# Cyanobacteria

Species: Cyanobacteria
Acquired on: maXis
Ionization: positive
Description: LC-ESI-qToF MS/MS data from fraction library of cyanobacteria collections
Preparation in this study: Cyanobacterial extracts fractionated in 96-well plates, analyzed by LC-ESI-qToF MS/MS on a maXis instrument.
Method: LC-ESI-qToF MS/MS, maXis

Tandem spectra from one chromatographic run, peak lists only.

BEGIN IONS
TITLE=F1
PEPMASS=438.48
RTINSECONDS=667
184.89 4
185.89 5
214.25 3
243.08 3
264.75 4
301.18 3
329.23 3
371.16 6
438.25 4
438.50 100
END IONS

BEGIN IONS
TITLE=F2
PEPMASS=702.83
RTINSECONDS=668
158.96 21
226.95 59
362.92 22
430.91 100
498.90 28
566.89 30
669.47 20
669.95 7
698.98 8
699.48 7
END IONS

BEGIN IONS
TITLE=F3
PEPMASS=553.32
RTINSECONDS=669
430.91 6
441.21 4
497.28 100
498.28 33
499.29 9
550.63 29
551.38 4
551.63 28
553.34 5
553.38 13
END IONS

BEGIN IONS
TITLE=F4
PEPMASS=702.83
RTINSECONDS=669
158.96 30
217.59 10
226.95 100
362.93 42
430.91 75
431.91 13
498.90 12
566.88 30
669.46 14
669.97 15
END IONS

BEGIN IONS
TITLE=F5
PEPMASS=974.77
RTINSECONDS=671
158.97 26
226.95 100
294.94 26
362.92 26
494.56 19
566.88 32
702.87 41
770.84 32
838.84 27
906.83 23
END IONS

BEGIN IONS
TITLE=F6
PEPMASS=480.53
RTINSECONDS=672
173.95 3
242.25 3
333.19 3
342.18 3
371.17 4
392.36 3
413.26 4
473.11 3
480.24 3
480.55 100
END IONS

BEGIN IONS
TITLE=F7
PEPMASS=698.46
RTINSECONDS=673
119.09 10
158.96 29
226.95 100
293.98 9
294.94 12
354.90 9
362.92 22
430.92 40
566.89 51
698.50 17
END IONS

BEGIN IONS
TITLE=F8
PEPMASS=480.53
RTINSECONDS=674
134.68 4
158.97 4
242.29 5
254.28 5
345.12 4
353.39 5
360.45 5
383.45 5
480.29 4
480.55 100
END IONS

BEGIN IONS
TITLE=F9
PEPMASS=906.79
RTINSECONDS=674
158.96 29
226.95 100
362.93 27
430.91 22
498.90 18
566.89 12
634.88 15
702.86 21
770.85 17
771.85 13
END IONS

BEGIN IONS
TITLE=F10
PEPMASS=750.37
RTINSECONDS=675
226.95 4
521.23 2
693.35 5
694.35 4
695.35 3
709.38 100
710.38 41
711.38 69
712.38 27
713.39 4
END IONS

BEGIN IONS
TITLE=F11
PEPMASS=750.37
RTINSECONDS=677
226.95 2
693.35 3
694.36 3
709.38 100
710.38 53
711.38 55
712.38 18
713.39 4
750.41 2
END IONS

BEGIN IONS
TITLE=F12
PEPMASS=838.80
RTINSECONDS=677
158.97 15
226.95 100
291.20 14
294.94 18
362.93 20
430.91 28
498.90 15
566.89 47
634.88 16
702.87 30
END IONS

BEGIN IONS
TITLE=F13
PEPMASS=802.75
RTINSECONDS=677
158.96 17
226.95 100
263.13 12
352.87 11
362.93 52
430.91 20
498.90 18
634.88 12
702.86 15
709.37 11
END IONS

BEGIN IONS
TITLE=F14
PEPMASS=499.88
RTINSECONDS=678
90.97 10
158.96 24
226.95 100
294.94 13
362.93 10
364.99 7
414.98 7
430.92 14
496.57 71
497.58 13
END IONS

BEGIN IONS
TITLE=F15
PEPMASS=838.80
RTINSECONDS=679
158.96 27
226.95 100
291.19 15
294.94 19
362.93 17
430.92 33
566.89 41
634.87 17
702.87 29
770.86 20
END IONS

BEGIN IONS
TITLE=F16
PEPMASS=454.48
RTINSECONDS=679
135.00 11
185.89 12
226.95 16
240.27 11
254.29 11
261.13 12
320.87 15
331.74 12
452.52 100
454.50 45
END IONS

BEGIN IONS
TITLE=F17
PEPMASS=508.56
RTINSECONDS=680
144.00 3
188.31 3
226.95 4
283.23 3
283.28 4
428.54 3
469.34 5
491.54 3
506.56 5
508.58 100
END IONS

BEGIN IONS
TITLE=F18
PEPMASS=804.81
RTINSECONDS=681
158.96 17
226.95 100
362.93 27
430.91 49
431.92 15
498.90 42
566.89 34
634.88 32
702.86 14
801.57 17
END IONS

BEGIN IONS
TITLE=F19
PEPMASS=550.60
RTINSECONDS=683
79.69 8
128.47 8
226.95 10
321.70 7
464.51 7
509.53 7
548.34 9
548.40 9
550.54 7
550.63 100
END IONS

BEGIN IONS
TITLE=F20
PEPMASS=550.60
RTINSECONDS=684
226.95 6
243.94 7
299.32 7
464.51 7
464.54 8
497.28 9
548.34 10
548.59 8
550.63 100
550.72 7
END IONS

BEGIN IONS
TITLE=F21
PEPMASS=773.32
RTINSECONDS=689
158.96 17
226.95 78
362.92 39
417.01 20
430.91 45
473.07 24
498.90 47
566.89 34
634.88 21
773.35 100
END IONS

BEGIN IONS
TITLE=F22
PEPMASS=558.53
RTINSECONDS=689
233.36 8
258.89 9
294.94 9
353.08 9
362.92 8
388.85 9
419.25 8
425.14 9
558.30 9
558.55 100
END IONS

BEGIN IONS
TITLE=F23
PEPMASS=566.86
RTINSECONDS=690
158.96 23
226.95 100
284.30 10
294.94 24
362.92 79
363.93 9
430.91 76
498.91 8
564.60 12
566.62 13
END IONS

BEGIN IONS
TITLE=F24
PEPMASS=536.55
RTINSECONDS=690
149.10 6
149.52 5
210.03 7
283.29 6
284.30 13
285.29 7
329.90 6
492.55 9
534.56 12
536.57 100
END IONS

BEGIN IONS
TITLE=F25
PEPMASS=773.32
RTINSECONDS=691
158.96 36
226.95 100
362.93 22
417.01 25
430.91 27
473.07 39
498.90 53
499.90 15
566.89 21
773.35 86
END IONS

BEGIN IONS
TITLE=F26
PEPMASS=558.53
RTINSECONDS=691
158.96 7
226.95 15
227.96 9
352.89 14
355.82 7
357.14 9
524.37 11
555.39 10
555.55 10
558.56 100
END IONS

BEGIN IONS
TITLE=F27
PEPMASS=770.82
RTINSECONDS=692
158.96 37
226.95 100
360.95 19
362.93 24
417.01 35
430.91 33
473.07 49
498.90 33
566.89 34
634.88 31
END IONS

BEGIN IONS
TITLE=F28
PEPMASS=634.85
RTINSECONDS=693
158.96 94
226.95 99
227.95 25
282.31 19
294.94 21
298.92 17
362.93 100
363.92 14
430.91 87
498.91 28
END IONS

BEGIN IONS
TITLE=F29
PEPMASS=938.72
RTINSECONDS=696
158.97 11
226.95 100
361.02 10
362.93 18
430.91 14
431.92 9
494.56 11
566.89 19
634.88 12
770.85 17
END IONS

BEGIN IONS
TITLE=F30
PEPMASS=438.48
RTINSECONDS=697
128.95 8
144.82 8
214.26 8
226.95 9
253.11 9
327.22 8
371.16 28
395.00 9
438.24 14
438.50 100
END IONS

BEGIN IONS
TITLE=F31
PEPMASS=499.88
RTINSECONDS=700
118.78 7
158.58 8
158.96 19
189.87 7
226.95 100
227.96 12
294.94 10
362.92 18
496.57 69
497.57 23
END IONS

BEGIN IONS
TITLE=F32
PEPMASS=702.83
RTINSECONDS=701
158.96 26
226.95 69
362.93 44
430.91 100
431.92 13
498.90 22
566.89 24
634.87 13
698.99 11
699.49 13
END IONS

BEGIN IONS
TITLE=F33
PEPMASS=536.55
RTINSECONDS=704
226.95 5
265.96 5
284.30 10
371.16 4
453.79 4
532.86 5
533.33 3
533.55 6
534.57 5
536.58 100
END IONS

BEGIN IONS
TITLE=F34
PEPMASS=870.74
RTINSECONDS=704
158.96 15
226.95 100
242.95 11
294.94 16
352.90 15
362.93 28
430.92 32
498.90 24
566.89 14
867.57 15
END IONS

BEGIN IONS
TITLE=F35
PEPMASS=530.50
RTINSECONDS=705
117.55 5
158.97 15
184.89 6
226.95 21
362.93 7
399.38 5
430.92 6
527.31 6
528.55 14
530.53 100
END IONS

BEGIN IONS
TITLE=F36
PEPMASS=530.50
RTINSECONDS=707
90.98 5
158.96 11
213.11 4
226.95 12
362.93 7
430.92 7
445.77 5
461.30 4
528.54 8
530.53 100
END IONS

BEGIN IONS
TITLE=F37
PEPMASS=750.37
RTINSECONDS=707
158.96 6
226.95 6
430.92 3
693.36 6
709.38 100
710.38 50
711.38 64
712.38 22
713.38 4
747.84 3
END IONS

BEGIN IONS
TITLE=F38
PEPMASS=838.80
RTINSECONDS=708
158.97 17
226.95 100
362.93 34
430.92 31
498.91 12
566.89 68
567.90 12
634.88 18
702.87 61
770.85 21
END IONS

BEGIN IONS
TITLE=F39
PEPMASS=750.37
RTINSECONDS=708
226.95 7
270.21 5
494.57 5
693.35 6
693.40 5
709.38 100
710.39 65
711.38 62
712.38 32
750.41 7
END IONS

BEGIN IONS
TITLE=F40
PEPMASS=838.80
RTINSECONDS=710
226.95 100
291.20 11
294.95 11
362.93 20
430.92 24
566.89 28
586.46 12
634.87 11
702.86 24
703.86 11
END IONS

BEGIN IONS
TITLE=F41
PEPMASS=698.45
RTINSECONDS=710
226.95 100
311.30 9
362.92 8
430.91 40
458.33 7
498.90 19
566.89 19
634.88 7
696.64 7
698.48 22
END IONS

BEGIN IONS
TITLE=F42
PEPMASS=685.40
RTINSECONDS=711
158.96 3
226.95 3
362.93 3
385.19 1
430.91 1
472.15 1
634.94 1
683.43 2
685.17 1
685.44 100
END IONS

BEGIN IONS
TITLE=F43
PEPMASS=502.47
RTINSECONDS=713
158.96 6
184.89 3
226.95 11
227.95 3
228.95 6
362.93 2
363.93 4
500.52 3
502.35 2
502.50 100
END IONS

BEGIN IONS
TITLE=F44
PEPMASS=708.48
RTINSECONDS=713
439.20 32
495.26 100
496.27 42
551.33 67
552.33 24
607.40 24
663.45 84
664.46 35
665.46 16
708.51 91
END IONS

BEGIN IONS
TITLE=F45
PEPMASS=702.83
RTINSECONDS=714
158.96 41
226.95 100
228.95 18
362.93 45
430.91 88
431.91 24
495.26 20
498.90 19
566.88 26
669.46 20
END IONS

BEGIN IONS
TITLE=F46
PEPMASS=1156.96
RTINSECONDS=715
158.96 8
226.95 25
362.93 9
430.91 11
494.57 100
495.57 44
496.57 8
498.90 8
1136.31 7
1157.02 12
END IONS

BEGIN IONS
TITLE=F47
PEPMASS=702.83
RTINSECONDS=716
158.96 23
226.95 72
362.93 38
363.93 11
430.91 100
495.27 17
498.90 23
551.32 11
566.89 16
663.45 35
END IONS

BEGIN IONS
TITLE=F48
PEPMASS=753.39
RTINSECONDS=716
226.95 16
430.92 9
685.43 100
686.44 57
687.45 29
709.37 76
710.39 41
711.38 73
712.38 20
753.42 16
END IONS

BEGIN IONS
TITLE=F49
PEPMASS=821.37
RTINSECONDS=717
120.52 13
158.97 12
226.95 35
227.95 19
362.92 11
655.94 13
685.44 100
686.44 89
687.44 11
821.61 11
END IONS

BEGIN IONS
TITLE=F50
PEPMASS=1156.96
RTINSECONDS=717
158.96 5
226.95 13
362.93 6
494.57 100
495.57 40
496.57 10
498.90 5
685.44 5
913.56 5
1157.01 9
END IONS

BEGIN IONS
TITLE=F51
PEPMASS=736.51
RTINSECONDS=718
158.96 14
226.95 100
294.94 14
362.92 18
430.91 34
498.90 11
566.89 12
702.88 9
734.63 11
736.54 9
END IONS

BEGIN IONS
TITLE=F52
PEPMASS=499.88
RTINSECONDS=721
135.95 5
158.96 15
226.95 100
227.96 5
362.92 11
430.92 6
496.31 4
496.52 4
496.57 25
497.57 9
END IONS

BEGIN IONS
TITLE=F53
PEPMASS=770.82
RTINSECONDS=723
158.96 26
226.95 100
263.13 16
362.93 79
430.92 91
431.92 19
498.90 83
566.89 44
634.88 53
702.87 18
END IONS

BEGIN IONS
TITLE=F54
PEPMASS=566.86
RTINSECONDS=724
158.96 36
226.95 100
284.30 13
294.94 9
362.93 80
363.93 9
430.91 33
498.89 8
510.57 10
566.63 15
END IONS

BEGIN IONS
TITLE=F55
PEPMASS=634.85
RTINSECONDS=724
66.04 8
158.97 61
226.95 100
362.93 91
365.93 12
430.92 65
431.92 9
498.90 20
631.13 9
632.54 8
END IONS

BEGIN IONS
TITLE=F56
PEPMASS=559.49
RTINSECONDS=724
214.01 6
214.16 5
218.92 8
226.96 8
352.90 11
425.13 9
557.49 8
557.55 9
559.38 18
559.52 100
END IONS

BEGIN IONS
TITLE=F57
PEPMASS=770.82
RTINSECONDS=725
158.97 11
226.95 100
362.93 47
430.91 53
498.90 62
500.91 9
566.89 50
634.88 37
702.86 16
770.83 8
END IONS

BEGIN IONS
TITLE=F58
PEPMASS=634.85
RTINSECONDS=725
158.96 34
159.97 6
226.95 72
294.94 10
362.93 81
430.91 100
431.92 11
432.92 6
498.90 24
631.43 8
END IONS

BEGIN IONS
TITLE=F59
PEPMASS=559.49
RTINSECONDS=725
218.07 5
226.95 12
295.94 5
298.17 6
357.90 5
427.03 5
517.53 5
559.38 16
559.44 6
559.52 100
END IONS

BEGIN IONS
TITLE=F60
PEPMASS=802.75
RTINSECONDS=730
158.96 33
226.95 100
228.96 21
294.94 14
362.92 25
430.91 13
431.91 13
498.90 18
522.60 13
634.87 14
END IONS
